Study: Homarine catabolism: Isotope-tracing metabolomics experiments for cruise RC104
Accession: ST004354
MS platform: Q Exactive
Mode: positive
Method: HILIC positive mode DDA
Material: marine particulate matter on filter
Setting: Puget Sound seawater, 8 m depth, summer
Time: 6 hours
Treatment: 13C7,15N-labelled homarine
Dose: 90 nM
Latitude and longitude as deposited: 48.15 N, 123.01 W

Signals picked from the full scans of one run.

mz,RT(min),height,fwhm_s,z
214.9744,11.90,8.7e3,23,-
268.9770,11.90,8.0e3,24,-
374.9620,11.90,7.6e3,17,-
115.9643,11.92,9.9e3,24,-
184.0372,11.92,9.6e3,21,-
139.9878,11.92,8.3e3,18,-
294.9785,11.92,6.9e3,36,-
142.0480,11.94,1.5e4,50,-
142.0018,11.94,1.4e4,56,-
269.9738,11.94,1.0e4,33,-
128.0707,11.94,9.1e3,39,-
83.0381,11.94,7.8e3,11,-
498.9500,11.97,1.6e4,50,-
388.1809,11.97,1.3e4,24,-
664.1155,11.97,1.1e4,24,-
123.0661,11.97,8.4e3,25,-
201.0011,11.99,1.0e4,11,-
222.0573,11.99,8.3e3,51,-
309.9536,11.99,7.6e3,13,-
220.9194,11.99,7.2e3,8,-
365.0926,12.01,2.0e4,15,-
115.0602,12.01,1.4e4,18,-
517.8907,12.01,9.2e3,40,-
219.0473,12.01,8.6e3,51,-
165.0303,12.01,7.2e3,18,-
319.1135,12.04,2.0e4,26,-
365.1050,12.04,1.7e4,21,-
279.1588,12.04,1.3e4,38,-
196.0567,12.04,1.2e4,21,-
123.3941,12.04,1.1e4,7,-
175.1076,12.04,8.8e3,18,-
358.2010,12.04,7.9e3,35,-
134.0812,12.06,7.9e3,17,-
245.9684,12.06,7.1e3,33,-
434.9294,12.06,6.6e3,13,-
73.5324,12.09,3.8e4,53,-
186.9440,12.09,1.1e4,42,-
87.0446,12.11,3.4e4,16,-
143.0550,12.11,2.2e4,59,-
499.9511,12.11,1.0e4,40,-
87.0556,12.11,9.4e3,41,-
117.1389,12.11,7.3e3,19,-
480.9397,12.11,7.1e3,14,-
132.1495,12.11,6.6e3,11,-
159.1685,12.11,6.6e3,10,-
123.0553,12.13,1.4e4,30,-
280.0019,12.13,1.2e4,44,-
123.3942,12.13,1.1e4,7,-
186.0359,12.13,9.5e3,16,-
106.0379,12.13,9.3e3,16,-
626.9096,12.13,9.0e3,9,-
663.8610,12.13,8.2e3,24,-
197.9949,12.13,7.4e3,16,-
436.3418,12.13,7.0e3,16,-
95.0496,12.16,3.0e4,31,-
159.0170,12.16,2.3e4,6,-
237.0008,12.16,1.0e4,11,-
221.9867,12.16,7.3e3,17,-
230.2477,12.18,7.0e3,28,-
284.1966,12.21,3.0e4,183,-
106.0528,12.21,1.4e4,54,-
142.1226,12.21,8.7e3,14,-
224.9873,12.21,8.5e3,44,-
159.0170,12.23,2.1e4,14,-
250.0521,12.23,1.3e4,21,-
76.0763,12.23,1.2e4,86,-
222.9524,12.23,9.5e3,30,-
368.9575,12.23,8.1e3,38,-
101.0794,12.23,7.7e3,10,-
149.1171,12.23,6.5e3,14,-
88.0398,12.25,1.8e4,33,-
216.0630,12.25,1.6e4,20,-
168.0116,12.25,1.2e4,17,-
75.0941,12.25,7.4e3,14,-
170.1287,12.25,7.0e3,21,-
308.1159,12.28,1.6e4,17,-
215.0883,12.28,1.6e4,25,-
221.0883,12.28,1.3e4,15,-
97.0845,12.28,9.4e3,42,-
175.0713,12.30,2.4e4,17,-
238.0522,12.30,2.3e4,17,-
273.1265,12.30,1.1e4,59,-
254.0803,12.30,9.5e3,11,-
254.0296,12.30,8.8e3,18,-
102.0553,12.32,5.2e4,24,-
91.0296,12.32,3.8e4,203,-
357.0263,12.32,1.5e4,24,-
182.0593,12.32,1.5e4,21,-
135.0604,12.32,1.2e4,20,-
101.0349,12.32,7.7e3,45,-
216.0731,12.32,7.4e3,15,-
89.0554,12.35,5.4e4,22,-
153.0708,12.35,4.9e4,24,-
252.0828,12.35,4.5e4,22,-
211.0563,12.35,4.4e4,22,-
95.0496,12.35,3.9e4,12,-
135.0666,12.35,3.9e4,22,-
152.0738,12.35,3.7e4,21,-
151.0705,12.35,3.5e4,22,-
152.0675,12.35,3.3e4,21,-
169.0456,12.35,2.1e4,20,-
227.0338,12.35,1.4e4,24,-
217.0701,12.35,1.1e4,25,-
179.0637,12.35,7.8e3,34,-
123.0160,12.35,7.6e3,16,-
286.2123,12.35,7.5e3,22,-
99.9878,12.35,7.4e3,33,-
213.0538,12.35,6.6e3,11,-
88.0583,12.37,3.9e4,22,-
233.0381,12.37,2.3e4,27,-
85.0420,12.37,1.9e4,21,-
258.0966,12.37,1.4e4,21,-
117.0661,12.37,1.3e4,79,-
352.2591,12.37,1.3e4,59,-
107.0657,12.37,1.2e4,21,-
181.0625,12.37,1.0e4,22,-
237.0182,12.37,1.0e4,21,-
134.0633,12.37,9.8e3,18,-
106.0687,12.37,9.6e3,18,-
179.0277,12.37,8.7e3,17,-
209.0479,12.37,7.0e3,8,-
138.0549,12.39,3.0e4,10,-
229.0668,12.39,1.1e4,21,-
257.0995,12.39,8.7e3,14,-
83.0380,12.39,8.6e3,14,-
128.1183,12.39,8.6e3,48,-
326.0315,12.39,7.7e3,8,-
107.0607,12.39,7.7e3,12,-
142.1226,12.39,7.6e3,9,-
164.9813,12.39,6.8e3,20,-
261.1079,12.42,3.3e4,18,-
150.0646,12.42,9.1e3,18,-
163.5245,12.42,8.4e3,86,-
164.6118,12.42,7.4e3,45,-
134.0570,12.42,7.3e3,13,-
122.6881,12.44,1.4e4,97,-
123.3943,12.44,1.2e4,21,-
86.0516,12.44,9.9e3,18,-
140.0818,12.44,9.2e3,69,-
315.0037,12.44,8.3e3,34,-
88.0520,12.44,8.2e3,18,-
292.0626,12.46,2.0e4,25,-
175.1229,12.46,6.9e3,45,-
346.0092,12.48,2.3e4,21,-
522.2026,12.48,1.7e4,32,-
143.0665,12.48,7.2e3,18,-
123.0660,12.48,7.0e3,33,-
114.9555,12.48,6.6e3,30,-
178.1226,12.51,1.1e4,55,-
336.0524,12.53,8.8e3,18,-
186.1852,12.53,8.0e3,38,-
115.9643,12.53,6.7e3,19,-
162.0760,12.55,2.9e4,20,-
131.0470,12.55,2.4e4,22,-
159.0171,12.55,1.5e4,20,-
144.0655,12.55,1.1e4,24,-
308.0402,12.55,9.2e3,21,-
246.1560,12.55,8.7e3,21,-
123.0555,12.55,8.6e3,16,-
186.0360,12.55,7.9e3,11,-
113.0712,12.58,1.5e4,21,-
291.0286,12.58,1.2e4,22,-
336.0955,12.58,1.2e4,21,-
198.0090,12.60,2.6e4,15,-
137.9802,12.60,1.2e4,131,-
141.1134,12.60,7.8e3,31,-
134.0964,12.60,7.4e3,23,-
89.0795,12.63,1.3e4,158,-
647.8834,12.65,1.4e4,34,-
95.0496,12.67,3.2e4,16,-
83.0177,12.67,9.5e3,28,-
309.9536,12.67,8.5e3,45,-
129.1023,12.67,7.5e3,27,-
101.0255,12.70,3.3e4,187,-
131.1179,12.70,2.6e4,187,-
416.9777,12.70,1.1e4,71,-
684.2549,12.70,7.5e3,26,-
181.9942,12.70,7.3e3,13,-
149.0135,12.70,7.1e3,10,-
241.0226,12.70,7.0e3,23,-
544.9376,12.72,9.6e3,120,-
353.9810,12.75,8.3e3,24,-
384.4027,12.77,9.2e3,56,-
418.9516,12.79,1.2e4,118,-
89.0602,12.79,8.1e3,44,-
238.0671,12.79,7.8e3,23,-
499.9512,12.79,7.6e3,41,-
536.1650,12.79,6.5e3,11,-
215.1455,12.82,9.2e3,16,-
648.8848,12.82,9.0e3,29,-
197.0407,12.82,9.0e3,25,-
454.9604,12.82,8.9e3,12,-
399.1442,12.82,8.2e3,10,-
96.0448,12.82,7.5e3,41,-
183.0339,12.82,7.4e3,31,-
230.2477,12.82,7.1e3,27,-
134.0448,12.84,5.0e4,28,-
261.1431,12.84,1.0e4,146,-
147.0077,12.84,7.7e3,9,-
109.0763,12.84,7.2e3,34,-
229.9498,12.84,7.1e3,39,-
295.9777,12.84,7.0e3,24,-
240.9981,12.87,3.4e4,177,-
159.0171,12.87,2.1e4,20,-
139.9879,12.87,8.1e3,23,-
112.0508,12.87,7.1e3,16,-
436.3419,12.89,8.7e3,17,-
315.9987,12.89,8.5e3,26,-
74.0328,12.89,8.3e3,18,-
164.0336,12.89,6.9e3,12,-
145.9854,12.91,9.8e3,50,-
138.0549,12.91,8.3e3,59,-
305.9564,12.91,8.2e3,42,-
434.1865,12.94,1.6e4,16,-
415.9813,12.94,1.1e4,108,-
308.9902,12.94,1.1e4,83,-
167.0431,12.94,8.3e3,45,-
500.9477,12.94,7.3e3,48,-
183.0783,12.94,7.2e3,34,-
81.5211,12.96,7.4e3,15,-
182.0278,12.96,6.9e3,65,-
106.0529,12.98,1.3e4,42,-
234.1852,12.98,8.9e3,7,-
180.1090,12.98,7.2e3,7,-
216.1216,13.01,1.1e4,11,-
543.9411,13.01,9.6e3,112,-
663.8611,13.01,7.9e3,31,-
107.0607,13.01,7.7e3,21,-
498.9148,13.01,7.5e3,24,-
324.2168,13.01,7.2e3,15,-
247.9604,13.03,1.6e4,118,-
277.1028,13.03,1.4e4,18,-
123.3943,13.03,1.3e4,37,-
454.9603,13.03,7.5e3,8,-
184.0373,13.03,7.4e3,21,-
128.0707,13.03,6.9e3,18,-
83.0159,13.05,4.4e4,7,-
219.0473,13.05,9.0e3,48,-
115.0949,13.05,8.4e3,80,-
97.0846,13.05,8.4e3,42,-
280.1509,13.08,1.9e4,18,-
186.1852,13.08,9.9e3,24,-
274.2738,13.08,9.4e3,114,-
226.0240,13.08,6.7e3,24,-
181.1627,13.08,6.5e3,19,-
141.0138,13.10,1.4e4,157,-
240.9855,13.10,1.1e4,108,-
193.1336,13.10,9.2e3,38,-
496.9173,13.12,2.1e4,41,-
170.0117,13.12,1.3e4,25,-
338.0901,13.12,1.2e4,20,-
198.0092,13.15,2.8e4,38,-
168.0290,13.15,9.5e3,7,-
163.0753,13.15,8.8e3,8,-
99.5315,13.15,8.2e3,44,-
329.9640,13.15,8.2e3,68,-
308.9569,13.15,6.5e3,11,-
216.0053,13.15,6.5e3,11,-
223.9865,13.17,3.5e4,130,-
368.9576,13.17,1.2e4,45,-
106.0379,13.17,1.1e4,117,-
175.1229,13.17,8.8e3,62,-
359.1383,13.17,7.3e3,68,-
244.9345,13.17,7.0e3,5,-
195.9743,13.19,4.3e4,101,1
95.0496,13.19,3.7e4,16,-
260.1506,13.19,2.5e4,161,-
412.9473,13.19,1.5e4,105,-
102.5359,13.19,1.4e4,46,-
123.3942,13.19,1.2e4,14,-
219.9892,13.22,2.8e4,112,-
223.0501,13.22,8.6e3,30,-
149.0135,13.22,7.8e3,25,-
161.0141,13.22,7.8e3,11,-
142.0480,13.24,1.4e4,81,-
261.9460,13.24,1.3e4,90,-
158.1540,13.24,8.5e3,13,-
222.0573,13.24,8.5e3,31,-
89.0602,13.24,7.4e3,33,-
153.0506,13.24,7.0e3,32,-
272.1425,13.26,1.5e4,131,-
77.0392,13.26,9.2e3,103,-
160.0228,13.26,7.4e3,72,-
237.9539,13.26,7.2e3,102,-
117.1024,13.26,7.1e3,22,-
261.0367,13.26,6.8e3,10,-
140.0042,13.28,3.8e4,75,-
141.0064,13.28,2.7e4,58,-
297.1406,13.28,1.4e4,17,-
178.9627,13.28,8.9e3,35,-
253.9522,13.28,8.1e3,27,-
129.1023,13.28,7.9e3,28,-
221.9867,13.28,7.2e3,38,-
190.9563,13.31,1.8e4,99,-
334.0894,13.31,1.5e4,24,-
440.1161,13.31,9.2e3,17,-
140.0168,13.31,7.1e3,10,-
161.9988,13.31,6.8e3,55,-
88.0877,13.31,6.7e3,19,-
347.1671,13.33,3.2e4,20,-
319.1610,13.33,2.1e4,18,-
354.9775,13.33,1.2e4,58,-
98.9846,13.33,1.0e4,69,-
170.0269,13.33,8.3e3,24,-
324.2167,13.33,7.4e3,42,-
230.0844,13.33,7.4e3,22,-
123.0551,13.33,7.2e3,30,-
99.0921,13.33,7.1e3,44,-
238.9506,13.33,6.9e3,18,-
253.9612,13.33,6.8e3,53,-
239.9847,13.35,4.3e4,113,-
124.0039,13.35,2.6e4,175,-
156.9825,13.35,1.7e4,46,-
159.0170,13.35,1.3e4,23,-
123.3941,13.35,1.2e4,18,-
141.0616,13.35,7.2e3,20,-
140.0818,13.35,7.1e3,18,-
165.0640,13.38,5.0e4,91,-
95.0496,13.38,4.3e4,11,-
220.9899,13.38,7.4e3,26,-
95.0859,13.38,7.1e3,14,-
73.0785,13.38,6.8e3,14,-
325.1466,13.40,1.2e4,15,-
136.9709,13.40,7.7e3,11,-
305.1453,13.45,1.4e4,17,-
283.1249,13.45,1.1e4,14,-
226.1801,13.45,6.9e3,25,-
195.9743,13.47,4.7e4,24,-
280.0019,13.47,1.1e4,52,-
648.8844,13.47,9.4e3,8,-
304.9598,13.47,7.1e3,10,-
139.0075,13.47,7.0e3,14,-
180.9976,13.49,8.7e3,11,-
109.1015,13.49,7.3e3,21,-
129.0658,13.49,6.8e3,14,-
287.1711,13.49,6.7e3,15,-
137.0559,13.52,7.3e3,24,-
480.9392,13.54,7.1e3,24,-
420.9491,13.54,6.7e3,20,-
374.9619,13.56,9.5e3,105,-
229.1990,13.56,7.4e3,39,-
230.2476,13.56,6.6e3,14,-
390.9393,13.59,1.0e4,105,-
83.0177,13.59,8.6e3,28,-
168.0253,13.59,7.9e3,58,-
183.0326,13.59,7.9e3,65,-
317.0779,13.59,7.0e3,13,-
224.9873,13.61,9.2e3,120,-
315.0037,13.61,7.4e3,47,-
232.9836,13.63,2.3e4,118,-
199.1692,13.63,8.9e3,20,-
122.9700,13.63,8.0e3,48,-
197.9719,13.63,7.5e3,62,-
165.1466,13.63,7.4e3,35,-
301.9516,13.63,6.9e3,13,-
522.2021,13.63,6.9e3,14,-
95.0495,13.66,4.5e4,13,-
157.9794,13.66,1.9e4,134,-
187.1440,13.66,8.9e3,27,-
558.9173,13.66,8.3e3,98,-
304.9367,13.66,8.2e3,75,-
358.2009,13.66,7.8e3,77,-
140.0167,13.66,7.4e3,51,-
354.9774,13.66,7.3e3,6,-
121.9732,13.66,7.2e3,47,-
90.0554,13.66,6.8e3,9,-
102.0223,13.68,3.5e4,187,-
117.1024,13.68,8.3e3,12,-
273.2534,13.71,1.4e4,140,-
238.9506,13.71,9.8e3,25,-
536.1650,13.71,7.3e3,19,-
196.9752,13.71,6.5e3,35,-
163.0328,13.73,3.9e4,175,1
453.9738,13.73,1.3e4,40,-
203.9555,13.73,9.7e3,47,-
308.9569,13.73,8.7e3,53,-
117.0661,13.73,8.0e3,85,-
353.9808,13.73,7.0e3,14,-
162.9844,13.73,6.8e3,40,-
220.9900,13.73,6.6e3,20,-
89.1078,13.75,5.3e4,178,-
142.0479,13.75,1.2e4,13,-
187.1264,13.75,7.8e3,11,-
669.8655,13.75,7.8e3,35,1
145.9854,13.75,7.3e3,32,-
107.0607,13.75,7.2e3,28,-
305.9563,13.75,7.0e3,13,-
183.0786,13.75,6.8e3,18,-
216.0051,13.78,3.7e4,14,-
154.9477,13.78,2.0e4,58,-
311.9660,13.78,1.7e4,109,-
130.9328,13.78,1.5e4,44,-
62.9824,13.78,1.1e4,67,-
434.9294,13.80,1.0e4,110,-
273.1265,13.80,1.0e4,112,-
295.9776,13.80,9.8e3,44,-
99.9877,13.80,8.3e3,53,-
95.0860,13.80,6.9e3,19,-
165.0303,13.80,6.9e3,37,-
140.0149,13.82,1.5e4,163,-
